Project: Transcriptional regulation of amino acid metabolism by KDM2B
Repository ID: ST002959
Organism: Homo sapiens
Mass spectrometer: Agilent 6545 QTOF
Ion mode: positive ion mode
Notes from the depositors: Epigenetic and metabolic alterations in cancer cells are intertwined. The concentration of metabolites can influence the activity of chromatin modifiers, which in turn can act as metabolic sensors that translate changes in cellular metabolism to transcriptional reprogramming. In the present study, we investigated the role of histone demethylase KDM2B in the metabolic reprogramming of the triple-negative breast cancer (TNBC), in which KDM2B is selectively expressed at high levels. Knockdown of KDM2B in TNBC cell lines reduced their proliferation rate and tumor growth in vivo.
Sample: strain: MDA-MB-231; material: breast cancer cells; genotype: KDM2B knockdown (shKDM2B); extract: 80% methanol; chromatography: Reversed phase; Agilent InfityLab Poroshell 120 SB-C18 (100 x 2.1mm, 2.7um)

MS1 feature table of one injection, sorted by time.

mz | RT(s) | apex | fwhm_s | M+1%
302.1954 | 478 | 1.0e6 | 18 | 16
527.2942 | 478 | 5.2e5 | 4 | -
217.1067 | 478 | 5.0e5 | 5 | -
527.4953 | 478 | 4.0e5 | 5 | -
658.8677 | 478 | 3.8e5 | 4 | 43
659.1168 | 478 | 3.4e5 | 4 | -
658.6152 | 478 | 2.5e5 | 4 | 27
167.1063 | 478 | 2.2e5 | 17 | -
439.5805 | 478 | 2.2e5 | 4 | 40
527.6967 | 478 | 2.1e5 | 4 | -
208.0965 | 478 | 1.8e5 | 5 | -
306.1905 | 478 | 1.7e5 | 15 | -
439.4132 | 478 | 1.6e5 | 6 | 121
877.8183 | 478 | 1.6e5 | 4 | 134
255.1219 | 478 | 1.5e5 | 42 | -
667.0923 | 478 | 5.8e5 | 4 | 43
667.3415 | 478 | 4.7e5 | 4 | -
666.8398 | 478 | 3.6e5 | 4 | 29
527.0944 | 478 | 3.3e5 | 4 | -
888.7863 | 478 | 2.9e5 | 4 | 117
231.1695 | 479 | 6.2e5 | 4 | -
285.6092 | 479 | 3.9e5 | 26 | -
186.1123 | 480 | 6.4e5 | 4 | -
113.0597 | 480 | 6.2e5 | 6 | -
188.1276 | 480 | 3.8e5 | 8 | 20
233.1852 | 480 | 3.4e5 | 6 | -
457.2528 | 481 | 3.1e5 | 5 | 46
369.2285 | 481 | 1.7e5 | 4 | 45
297.0901 | 481 | 2.2e5 | 4 | -
285.9436 | 481 | 2.1e5 | 24 | -
316.1749 | 481 | 2.0e5 | 33 | -
342.1474 | 481 | 1.8e5 | 4 | -
269.1374 | 481 | 1.7e5 | 25 | 17
344.2062 | 481 | 1.5e5 | 84 | -
181.9866 | 482 | 3.8e5 | 11 | -
688.2976 | 483 | 3.2e5 | 5 | 33
410.1729 | 484 | 5.2e5 | 4 | 24
212.5983 | 484 | 2.6e5 | 4 | -
698.3703 | 484 | 2.1e5 | 4 | 82
257.1376 | 484 | 1.9e5 | 17 | -
